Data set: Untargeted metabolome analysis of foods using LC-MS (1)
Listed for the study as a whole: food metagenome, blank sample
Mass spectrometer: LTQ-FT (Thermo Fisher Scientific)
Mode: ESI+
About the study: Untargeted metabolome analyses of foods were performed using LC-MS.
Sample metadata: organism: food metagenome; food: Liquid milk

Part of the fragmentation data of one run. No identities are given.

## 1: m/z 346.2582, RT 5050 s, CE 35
145.133 0.105
150.972 0.243
152.952 0.122
173.106 0.197
188.874 0.123
193.121 0.216
195.138 0.277
197.070 0.115
209.173 0.193
228.283 0.428
237.241 0.175
279.123 0.242
293.267 0.442
300.794 0.171
310.315 0.176
328.068 0.409
328.800 1.000
329.401 0.181

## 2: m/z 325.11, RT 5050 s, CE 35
120.880 0.051
144.915 0.022
162.932 0.074
184.898 0.022
199.239 0.048
213.155 0.042
223.205 0.041
252.979 0.027
259.181 0.056
268.203 0.742
269.194 1.000
271.286 0.035
287.124 0.023
288.760 0.175
307.142 0.171

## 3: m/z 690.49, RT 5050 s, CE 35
672.161 1.000
673.294 0.495

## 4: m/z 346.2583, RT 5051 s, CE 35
123.064 0.064
140.850 0.062
167.126 0.097
197.063 0.081
223.030 0.211
230.277 0.080
239.117 0.106
253.236 0.117
261.274 0.096
274.793 0.103
293.185 0.227
297.024 0.065
305.081 0.095
310.328 0.132
314.872 0.274
328.374 1.000
329.115 0.320
337.855 0.087

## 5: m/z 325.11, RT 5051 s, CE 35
260.876 0.028
268.158 1.000
269.254 0.848
271.119 0.058
288.928 0.265
307.211 0.183

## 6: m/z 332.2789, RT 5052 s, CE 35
105.046 0.032
121.962 0.031
134.133 0.041
151.093 0.055
155.086 0.105
159.077 0.052
162.869 0.046
174.889 0.086
197.141 0.130
203.157 0.091
223.246 0.116
226.971 0.054
279.304 1.000
281.209 0.086
283.017 0.028
296.934 0.126
314.347 0.628
315.070 0.116

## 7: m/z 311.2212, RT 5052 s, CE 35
181.008 0.023
182.102 0.030
225.182 0.034
238.955 0.034
251.094 0.050
253.144 0.048
265.086 0.034
267.262 0.022
269.796 0.026
275.181 0.139
293.200 1.000

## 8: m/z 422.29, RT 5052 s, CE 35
156.992 0.174
202.885 0.077
224.019 0.090
238.286 0.177
255.162 0.201
263.229 0.050
265.180 1.000
273.094 0.199
312.980 0.326
326.863 0.093
337.328 0.224
367.884 0.138
369.266 0.102
373.229 0.284
381.241 0.050
387.000 0.745
393.346 0.249
404.179 0.433

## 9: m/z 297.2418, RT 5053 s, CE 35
168.973 0.026
185.100 0.023
197.076 0.065
211.139 0.035
221.212 0.032
239.033 0.057
261.262 0.047
279.149 1.000
288.250 0.023

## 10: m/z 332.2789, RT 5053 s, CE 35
157.104 0.399
169.161 0.246
178.117 0.218
194.975 0.131
199.051 0.362
208.900 0.142
221.217 0.218
224.211 0.183
237.044 0.267
254.849 0.215
257.824 0.762
283.182 0.613
288.117 0.250
303.052 0.398
314.213 0.119
315.288 1.000

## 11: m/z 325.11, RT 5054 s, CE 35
109.118 0.024
144.858 0.031
168.807 0.055
170.918 0.022
197.039 0.035
212.135 0.061
213.049 0.047
247.140 0.027
255.294 0.034
268.146 1.000
269.162 0.825
271.155 0.029
278.297 0.046
279.261 0.026
288.837 0.358
307.218 0.177
310.145 0.020
315.949 0.020

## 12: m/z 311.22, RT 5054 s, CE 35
108.999 0.024
154.862 0.022
169.051 0.038
196.995 0.021
211.149 0.034
233.287 0.020
251.198 0.038
253.237 0.128
265.313 0.053
267.119 0.089
274.774 0.030
281.088 0.027
293.115 1.000

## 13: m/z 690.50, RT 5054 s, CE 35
384.349 0.199
402.406 0.298
464.458 0.132
484.579 0.284
529.676 0.364
567.890 0.323
630.495 0.359
654.080 1.000
656.162 0.122
673.427 0.137

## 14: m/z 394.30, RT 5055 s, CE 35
141.137 0.139
143.098 0.128
153.151 0.185
167.976 0.160
204.239 0.110
211.764 0.157
216.064 0.115
227.041 0.128
241.134 0.112
243.090 0.126
248.929 0.081
271.176 0.124
341.302 1.000
349.080 0.099
352.197 0.107
362.928 0.097
375.787 0.617
377.095 0.693

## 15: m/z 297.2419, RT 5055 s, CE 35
141.004 0.021
153.052 0.022
161.147 0.021
183.123 0.029
185.076 0.058
197.176 0.051
211.222 0.028
221.126 0.037
223.167 0.027
225.188 0.025
239.225 0.081
243.209 0.023
251.145 0.046
255.159 0.054
261.201 0.072
279.256 1.000

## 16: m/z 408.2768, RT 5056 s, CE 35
164.953 0.149
195.199 0.151
197.203 0.111
226.860 0.142
240.993 0.147
257.181 0.156
271.264 0.345
289.153 0.102
296.290 0.127
323.280 0.761
337.287 0.128
341.366 0.541
343.232 0.184
359.107 0.387
362.154 0.160
372.774 0.144
390.229 1.000
391.322 0.328

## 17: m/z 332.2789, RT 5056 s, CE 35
185.240 0.025
192.989 0.037
196.952 0.127
205.175 0.036
219.096 0.060
220.211 0.040
221.045 0.031
223.090 0.147
238.995 0.074
253.212 0.090
265.082 0.022
282.894 0.102
288.175 0.054
296.714 0.112
300.851 0.131
314.379 1.000
315.236 0.084
323.277 0.076

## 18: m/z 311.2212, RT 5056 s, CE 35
97.013 0.021
148.960 0.026
170.097 0.023
171.183 0.027
177.153 0.035
185.001 0.033
189.076 0.023
195.245 0.024
227.170 0.021
253.118 0.062
257.191 0.069
275.160 0.213
293.138 1.000
294.359 0.044

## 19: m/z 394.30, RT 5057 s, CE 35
127.031 0.081
197.106 0.093
200.974 0.141
233.189 0.223
235.153 0.056
242.920 0.147
257.043 0.480
271.127 0.296
277.193 0.436
309.028 0.057
345.052 0.275
353.437 0.261
363.012 0.071
377.224 1.000

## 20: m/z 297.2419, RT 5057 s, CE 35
197.084 0.024
198.930 0.034
213.024 0.021
221.156 0.041
223.122 0.025
239.204 0.075
253.134 0.022
260.737 0.027
279.160 1.000
288.125 0.026

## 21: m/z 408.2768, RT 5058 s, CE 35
121.144 0.708
177.898 0.446
197.050 0.177
198.918 0.714
222.956 0.373
241.158 0.688
243.230 0.447
246.077 0.144
247.312 0.164
253.016 1.000
264.862 0.139
278.211 0.138
323.396 0.645
337.342 0.552
354.790 0.202
377.134 0.151
389.760 0.515

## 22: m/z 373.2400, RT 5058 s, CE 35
161.078 0.074
169.169 0.058
172.866 0.049
193.163 0.064
206.045 0.036
215.152 0.045
239.154 0.043
279.327 0.320
281.187 0.223
282.719 0.051
317.303 0.035
328.334 0.045
329.379 0.037
337.135 0.052
338.312 0.085
339.312 0.079
355.278 1.000
356.084 0.043

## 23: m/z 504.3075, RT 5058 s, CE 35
261.228 0.066
272.238 0.039
276.149 0.027
363.292 0.148
364.392 0.684
390.993 0.063
417.040 0.022
442.912 0.087
444.543 0.031
454.767 0.055
461.225 0.022
486.344 0.161
487.277 1.000
488.397 0.020

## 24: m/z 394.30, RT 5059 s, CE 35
134.891 0.125
167.954 0.125
195.099 0.080
206.170 0.421
209.038 0.041
235.055 0.051
241.121 0.041
242.743 0.137
270.759 0.048
283.306 0.205
323.219 0.089
328.655 0.077
341.323 1.000
353.894 0.046
359.013 0.484
375.347 0.042
375.956 0.262
377.167 0.172

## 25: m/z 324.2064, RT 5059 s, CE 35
268.227 1.000

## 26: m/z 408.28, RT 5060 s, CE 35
137.027 0.080
161.126 0.123
171.067 0.067
183.092 0.223
259.131 0.115
267.101 0.360
271.108 0.452
280.934 0.090
306.345 0.134
323.315 0.571
326.654 0.174
341.068 1.000
341.706 0.077
347.103 0.128
362.404 0.154
367.223 0.391
390.375 0.924
391.042 0.134

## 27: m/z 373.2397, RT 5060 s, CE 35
119.047 0.071
144.997 0.036
173.058 0.093
193.019 0.039
198.954 0.036
201.137 0.072
242.958 0.043
259.084 0.046
265.245 0.047
279.161 0.342
281.307 0.341
299.158 0.097
313.247 0.052
337.206 0.101
339.304 0.096
354.433 0.138
355.224 1.000
356.136 0.120

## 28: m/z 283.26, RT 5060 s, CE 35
95.031 0.052
96.986 0.041
115.012 0.081
132.979 0.039
134.849 0.083
136.952 0.043
150.934 0.040
169.171 0.049
171.080 0.050
181.212 0.057
211.269 0.031
225.208 0.071
237.263 0.045
239.201 0.049
241.228 0.032
243.028 0.041
247.214 0.392
265.202 1.000

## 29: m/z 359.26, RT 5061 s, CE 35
137.111 0.020
265.111 0.206
267.240 0.044
310.370 0.036
315.061 0.050
341.298 1.000

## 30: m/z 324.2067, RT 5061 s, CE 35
212.152 0.023
268.227 1.000

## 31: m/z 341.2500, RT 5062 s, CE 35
137.066 0.025
223.074 0.030
247.224 0.032
287.015 0.022
301.032 0.040
307.187 0.027
325.227 1.000

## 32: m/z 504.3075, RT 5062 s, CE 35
217.074 0.032
271.305 0.027
281.179 0.021
289.298 0.054
314.141 0.023
363.321 0.220
364.390 0.476
365.890 0.034
402.427 0.046
442.421 0.088
443.423 0.045
444.219 0.058
462.224 0.037
463.932 0.023
469.355 0.021
486.298 0.428
487.311 1.000

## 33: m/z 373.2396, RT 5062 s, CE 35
160.980 0.137
197.068 0.035
225.032 0.039
229.264 0.040
253.199 0.032
261.306 0.045
265.124 0.066
267.267 0.060
279.265 0.181
281.318 0.125
282.315 0.046
283.185 0.106
286.025 0.069
315.105 0.079
324.238 0.030
328.208 0.028
338.167 0.029
355.338 1.000

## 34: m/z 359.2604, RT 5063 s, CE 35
247.222 0.031
250.764 0.022
256.994 0.023
265.184 0.065
265.834 0.021
331.277 0.027
341.282 1.000

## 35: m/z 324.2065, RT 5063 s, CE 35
212.102 0.025
268.118 1.000

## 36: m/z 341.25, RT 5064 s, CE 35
247.010 0.038
307.223 0.063
315.227 0.024
325.288 1.000

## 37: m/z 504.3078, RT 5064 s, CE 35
160.199 0.025
272.273 0.091
384.266 0.048
402.364 0.041
414.402 0.025
436.429 0.079
459.451 0.034
462.335 0.031
463.962 0.026
487.223 1.000

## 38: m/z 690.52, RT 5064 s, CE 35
218.235 0.161
365.410 0.449
393.368 0.271
432.427 0.134
457.478 0.380
487.310 0.263
492.448 0.275
520.638 0.357
609.117 0.093
614.521 0.230
646.508 0.322
654.544 0.626
659.184 1.000
672.281 0.489
672.996 0.617

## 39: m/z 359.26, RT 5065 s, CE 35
106.847 0.049
147.054 0.021
157.164 0.044
212.982 0.034
265.218 0.072
310.383 0.040
315.104 0.045
341.326 1.000

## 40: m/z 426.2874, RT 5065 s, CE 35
177.212 0.044
183.086 0.074
308.207 0.096
314.204 0.050
338.109 0.041
340.298 0.115
355.352 0.048
359.140 0.065
366.247 0.066
367.363 0.173
381.664 0.066
384.986 0.054
391.252 0.066
399.321 0.106
403.210 0.053
408.081 1.000
409.277 0.212
410.065 0.056

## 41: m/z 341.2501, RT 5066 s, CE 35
174.956 0.042
176.886 0.036
246.969 0.054
325.204 1.000

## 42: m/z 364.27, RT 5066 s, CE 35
121.055 0.247
147.019 0.201
163.036 0.198
184.812 0.203
203.055 0.237
214.991 0.225
219.228 0.450
295.269 0.165
296.841 0.189
300.046 0.216
305.012 1.000
314.935 0.237
317.310 0.440
317.988 0.161
333.387 0.450
346.041 0.331
346.657 0.305
347.293 0.608

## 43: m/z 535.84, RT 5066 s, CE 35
268.941 0.183
325.290 0.354
328.252 0.833
355.076 0.512
377.153 0.154
396.873 0.525
415.188 0.603
469.250 0.499
499.378 1.000
517.416 0.582
518.370 0.857
519.513 0.297

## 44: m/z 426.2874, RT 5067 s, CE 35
162.969 0.030
168.992 0.033
240.915 0.046
263.266 0.068
268.300 0.070
282.104 0.042
292.020 0.051
308.194 0.066
328.039 0.069
354.310 0.107
363.067 0.140
365.331 0.074
380.258 0.329
388.254 0.040
399.245 0.040
408.189 1.000
409.203 0.406
411.269 0.175

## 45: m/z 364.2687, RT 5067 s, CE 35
126.908 0.085
135.001 0.069
185.006 0.071
190.811 0.083
195.064 0.080
203.061 0.172
225.067 0.278
251.050 0.067
274.975 0.137
297.038 0.090
300.745 0.076
305.224 0.560
320.103 0.150
328.663 0.234
332.310 0.082
346.259 1.000
347.267 0.805
354.951 0.181

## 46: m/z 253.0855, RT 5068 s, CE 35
111.022 0.046
114.942 0.053
128.988 0.098
137.006 0.053
149.046 0.032
150.920 0.394
170.022 0.065
194.045 0.022
197.025 0.409
206.842 0.077
209.092 0.022
217.204 0.088
222.773 0.037
225.209 0.466
234.190 0.037
235.108 1.000
235.845 0.066
238.115 0.091

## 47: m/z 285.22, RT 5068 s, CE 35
95.022 0.043
96.950 0.029
111.135 0.020
124.868 0.022
134.933 0.020
136.968 0.116
142.916 0.041
199.196 0.021
207.187 0.044
211.210 0.096
230.794 0.028
249.223 0.051
257.220 0.023
267.128 1.000

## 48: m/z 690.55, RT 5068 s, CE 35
215.115 0.124
335.398 0.217
409.262 0.755
454.650 0.169
485.015 0.120
528.380 0.491
552.486 0.195
559.540 0.298
569.069 0.091
643.846 0.182
652.477 0.187
662.655 0.203
672.129 1.000

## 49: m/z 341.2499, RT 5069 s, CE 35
134.996 0.034
157.205 0.026
161.124 0.030
203.215 0.020
217.256 0.021
247.158 0.098
299.216 0.021
305.374 0.050
323.370 1.000
341.247 0.022

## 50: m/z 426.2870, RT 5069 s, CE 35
148.833 0.030
154.980 0.028
305.773 0.050
314.265 0.096
319.234 0.032
335.046 0.092
335.805 0.100
340.310 0.086
352.106 0.171
367.145 0.071
382.112 0.064
390.187 0.084
395.222 0.064
408.210 1.000

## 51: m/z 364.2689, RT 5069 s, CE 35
112.883 0.112
121.044 0.048
149.010 0.073
167.153 0.057
195.068 0.032
199.132 0.055
202.984 0.044
228.907 0.070
278.955 0.036
295.087 0.030
303.702 0.052
305.246 0.554
320.352 0.051
328.953 0.048
343.097 0.042
345.805 0.298
347.049 1.000
355.439 0.068

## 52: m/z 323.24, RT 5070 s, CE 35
107.064 0.185
130.957 0.290
143.015 0.192
148.158 0.164
157.185 0.123
163.105 0.224
176.886 0.121
179.135 0.377
181.124 0.182
183.209 0.162
199.163 0.300
251.156 0.312
257.226 0.143
261.312 0.117
267.105 0.188
268.273 0.247
282.300 0.220
305.237 1.000

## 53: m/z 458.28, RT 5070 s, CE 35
197.047 0.389
310.080 0.489
344.298 0.116
351.167 0.139
411.285 0.181
439.895 1.000

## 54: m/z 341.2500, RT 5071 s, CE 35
135.123 0.032
231.197 0.038
245.228 0.022
247.193 0.069
305.223 0.028
323.252 1.000

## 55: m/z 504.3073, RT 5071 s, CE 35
212.902 0.037
271.186 0.024
289.047 0.051
363.371 0.641
443.346 0.077
486.273 1.000
487.231 0.048

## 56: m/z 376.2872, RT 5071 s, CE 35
116.937 0.024
205.028 0.030
250.301 0.060
267.216 0.031
286.104 0.027
301.860 0.040
327.277 0.079
341.323 1.000
345.031 0.134
347.980 0.035
358.177 0.112
359.120 0.544

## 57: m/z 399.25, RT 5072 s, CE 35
211.141 0.042
227.240 0.078
236.919 0.159
242.914 0.098
254.091 0.071
255.084 0.240
267.996 0.051
297.318 0.035
299.191 0.320
311.211 0.488
335.950 0.105
343.204 0.201
355.937 0.181
369.903 0.032
381.321 1.000
382.127 0.093

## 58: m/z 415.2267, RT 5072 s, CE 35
141.007 0.082
257.299 0.165
261.248 0.081
272.067 0.058
284.814 0.070
286.345 0.051
299.078 0.103
316.731 0.070
325.802 0.058
327.264 0.107
328.364 0.050
329.109 0.084
335.115 0.068
354.192 0.177
356.163 0.075
368.830 0.151
372.786 0.089
397.415 1.000

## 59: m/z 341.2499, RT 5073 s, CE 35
135.100 0.024
149.064 0.039
231.198 0.045
247.295 0.085
323.377 1.000

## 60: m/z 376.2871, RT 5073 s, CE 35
167.176 0.028
189.975 0.071
210.912 0.021
247.130 0.062
305.133 0.072
311.270 0.023
327.005 0.024
327.661 0.159
339.684 0.051
341.279 1.000
345.136 0.065
354.898 0.058
357.331 0.026
358.324 0.088
359.129 0.588
